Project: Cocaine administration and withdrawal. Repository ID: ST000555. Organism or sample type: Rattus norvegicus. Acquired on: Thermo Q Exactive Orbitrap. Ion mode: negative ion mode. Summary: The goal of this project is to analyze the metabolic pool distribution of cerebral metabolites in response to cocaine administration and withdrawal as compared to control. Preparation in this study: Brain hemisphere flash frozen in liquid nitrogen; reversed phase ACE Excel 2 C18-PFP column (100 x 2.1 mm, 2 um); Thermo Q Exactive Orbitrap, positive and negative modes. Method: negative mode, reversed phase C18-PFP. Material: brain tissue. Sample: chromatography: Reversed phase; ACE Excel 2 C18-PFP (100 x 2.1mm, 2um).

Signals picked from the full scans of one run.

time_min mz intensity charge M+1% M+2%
6.08 706.4 9.8e3 - - -
6.08 343.4 9.2e3 - - -
6.08 298.4 8.1e3 - - -
6.08 814.9 6.7e3 - - -
6.08 643.6 6.4e3 - - -
6.09 447.4 2.7e4 - - -
6.09 402.7 1.6e4 - - -
6.09 618.6 1.3e4 - - -
6.09 857.5 1.2e4 - - -
6.09 946.1 1.2e4 - - -
6.09 353.5 1.2e4 - - -
6.09 732.6 1.1e4 - - -
6.09 819.4 9.4e3 - - -
6.09 880.7 9.3e3 - - -
6.09 786.0 8.4e3 - - -
6.09 803.7 8.1e3 - - -
6.09 703.5 6.9e3 - - -
6.09 250.3 6.4e3 - - -
6.09 712.5 6.3e3 - - -
6.09 527.4 5.9e3 - - -
6.10 826.6 2.3e4 1 61 -
6.10 972.5 2.1e4 - - -
6.10 914.9 1.5e4 - - -
6.10 678.5 1.3e4 - - -
6.10 932.9 1.3e4 - - -
6.10 854.5 1.1e4 - - -
6.10 855.8 9.8e3 - - -
6.10 710.6 8.4e3 - - -
6.10 534.6 7.7e3 - - -
6.10 964.2 7.7e3 - - -
6.10 757.6 7.4e3 - - -
6.10 302.4 7.0e3 - - -
6.10 593.4 6.9e3 - - -
6.10 745.8 5.8e3 - - -
6.10 649.7 3.6e4 - - -
6.10 978.4 2.5e4 - - -
6.10 829.9 1.9e4 - - -
6.10 667.2 1.6e4 - - -
6.10 818.3 1.0e4 - - -
6.10 953.2 1.0e4 - - -
6.10 943.0 9.8e3 - - -
6.10 939.2 9.8e3 - - -
6.10 267.3 8.5e3 - - -
6.10 628.4 8.0e3 - - -
6.10 987.4 7.7e3 - - -
6.10 625.3 5.9e3 - - -
6.11 931.3 1.3e4 - - -
6.11 994.0 1.0e4 - - -
6.11 864.2 8.0e3 - - -
6.11 776.7 7.7e3 - - -
6.11 638.5 6.8e3 - - -
6.11 341.2 6.7e3 - - -
6.11 844.3 6.5e3 - - -
6.11 908.4 6.2e3 - - -
6.11 296.4 6.0e3 - - -
6.12 799.6 3.0e4 - - -
6.12 913.0 1.7e4 - - -
6.12 871.5 1.3e4 - - -
6.12 619.1 1.3e4 - - -
6.12 231.3 9.7e3 - - -
6.12 533.6 9.5e3 - - -
6.12 775.5 8.0e3 - - -
6.12 841.3 7.6e3 - - -
6.12 934.5 7.5e3 - - -
6.12 711.3 6.9e3 - - -
6.12 991.1 6.7e3 - - -
6.12 629.2 6.3e3 - - -
6.12 986.5 6.0e3 - - -
6.13 825.9 1.8e4 - - -
6.13 632.8 1.8e4 - - -
6.13 693.5 1.4e4 - - -
6.13 950.2 1.3e4 - - -
6.13 969.7 1.2e4 - - -
6.13 892.4 1.1e4 - - -
6.13 960.7 1.0e4 - - -
6.13 989.3 8.9e3 - - -
6.13 598.7 7.2e3 - - -
6.13 705.4 7.1e3 - - -
6.13 315.2 6.4e3 - - -
6.13 883.6 2.1e4 - - -
6.13 920.4 1.7e4 - - -
6.13 730.9 1.4e4 - - -
6.13 858.5 1.2e4 - - -
6.13 954.5 8.9e3 - - -
6.13 947.3 8.7e3 1 79 -
6.13 819.9 8.5e3 - - -
6.13 913.6 8.5e3 - - -
6.13 951.5 7.4e3 - - -
6.13 880.4 7.2e3 - - -
6.14 816.2 2.6e4 - - -
6.14 900.3 2.5e4 - - -
6.14 885.5 1.8e4 - - -
6.14 743.6 1.4e4 1 48 -
6.14 601.5 1.1e4 - - -
6.14 85.0 1.0e4 - - -
6.14 353.3 8.3e3 - - -
6.14 371.3 8.3e3 - - -
6.14 373.3 7.6e3 - - -
6.14 994.8 5.8e3 - - -
6.15 719.6 1.9e4 - - -
